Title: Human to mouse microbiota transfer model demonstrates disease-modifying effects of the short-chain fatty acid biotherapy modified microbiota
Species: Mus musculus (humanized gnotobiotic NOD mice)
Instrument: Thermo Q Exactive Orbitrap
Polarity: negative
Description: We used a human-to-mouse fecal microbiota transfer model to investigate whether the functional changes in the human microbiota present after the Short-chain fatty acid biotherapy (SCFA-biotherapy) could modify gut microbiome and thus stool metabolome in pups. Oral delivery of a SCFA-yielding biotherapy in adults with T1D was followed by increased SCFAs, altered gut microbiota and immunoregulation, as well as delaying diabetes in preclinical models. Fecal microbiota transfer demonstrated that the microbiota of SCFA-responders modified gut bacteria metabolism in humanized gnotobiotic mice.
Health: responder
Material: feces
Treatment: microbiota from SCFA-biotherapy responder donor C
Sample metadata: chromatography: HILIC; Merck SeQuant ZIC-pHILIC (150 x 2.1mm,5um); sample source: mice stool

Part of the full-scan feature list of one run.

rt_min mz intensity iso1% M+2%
11.16 194.562 2.9e5 - -
11.18 309.107 2.9e6 - -
11.18 273.061 1.4e6 13 -
11.18 239.104 1.3e6 - -
11.18 218.067 1.1e6 - -
11.18 191.082 7.3e5 - -
11.18 211.072 5.1e5 - -
11.18 513.138 3.1e5 - -
11.18 362.183 2.9e5 - -
11.19 323.100 2.2e6 17 27
11.19 202.018 2.2e6 8 -
11.19 116.072 1.6e6 - -
11.19 184.061 1.6e6 - -
11.19 248.122 9.6e5 23 -
11.19 189.033 7.6e5 - -
11.19 197.093 5.7e5 - -
11.19 204.051 4.9e5 - -
11.19 447.180 3.2e5 - -
11.21 219.051 1.0e6 - -
11.21 246.062 9.7e5 - -
11.21 179.082 7.4e5 - -
11.21 259.071 3.5e5 - -
11.21 171.077 3.0e5 - -
11.21 172.025 2.9e5 - -
11.22 89.024 1.2e6 - -
11.22 350.120 1.0e6 - -
11.22 305.087 9.6e5 - -
11.22 123.056 5.9e5 - -
11.22 181.018 4.4e5 - -
11.22 455.096 3.5e5 - -
11.22 390.130 2.9e5 - -
11.24 139.007 2.7e6 - -
11.24 197.012 8.5e5 - -
11.24 275.089 5.4e5 - -
11.24 323.124 4.9e5 - -
11.24 217.119 4.8e5 - -
11.24 405.118 3.5e5 - -
11.24 165.077 3.3e5 - -
11.24 140.054 2.9e5 - -
11.25 281.114 1.8e6 - -
11.25 446.177 1.3e6 - -
11.25 310.111 3.9e5 - -
11.25 212.067 3.2e5 - -
11.27 244.049 2.8e6 - -
11.27 122.976 1.5e6 - -
11.27 413.168 8.3e5 - -
11.27 184.025 6.3e5 - -
11.27 152.036 3.9e5 - -
11.27 291.072 3.5e5 - -
11.27 160.050 3.4e5 - -
11.27 330.167 3.0e5 - -
11.28 189.088 1.1e6 - -
11.28 233.078 8.4e5 - -
11.28 263.077 5.9e5 - -
11.28 102.020 5.8e5 - -
11.28 118.942 5.6e5 - -
11.30 180.028 1.0e6 - -
11.30 319.061 8.2e5 - -
11.30 222.098 4.1e5 - -
11.31 269.114 1.1e6 - -
11.31 176.002 8.2e5 - -
11.31 188.056 6.6e5 - -
11.31 421.134 5.4e5 - -
11.31 159.066 4.2e5 - -
11.31 152.002 3.0e5 - -
11.33 449.129 1.0e6 - -
11.33 220.020 4.1e5 - -
11.33 242.028 4.0e5 - -
11.33 397.186 3.7e5 - -
11.33 108.045 3.4e5 - -
11.33 156.078 3.2e5 - -
11.34 171.066 6.3e5 - -
11.34 320.098 6.0e5 - -
11.36 310.094 3.7e5 - -
11.36 150.040 3.3e5 - -
11.37 300.120 1.3e6 16 -
11.37 232.083 1.0e6 - -
11.37 193.017 4.7e5 - -
11.37 215.067 4.0e5 - -
11.37 292.083 3.6e5 - -
11.37 355.102 3.1e5 - -
11.37 284.125 3.0e5 - -
11.37 343.115 3.0e5 - -
11.39 154.057 3.8e5 - -
11.39 364.117 3.2e5 - -
11.40 219.087 6.0e5 - -
11.40 253.071 5.8e5 - -
11.40 294.063 3.0e5 - -
11.42 282.029 8.3e5 - -
11.42 270.110 4.0e5 - -
11.42 365.135 3.6e5 - -
11.44 184.073 3.2e5 - -
11.45 172.098 2.9e6 9 -
11.47 257.066 1.0e6 - -
11.47 273.134 5.9e5 - -
11.47 325.153 4.7e5 - -
11.47 278.124 4.2e5 - -
11.47 219.099 4.1e5 - -
11.48 389.173 6.3e5 - -
11.48 373.208 4.3e5 - -
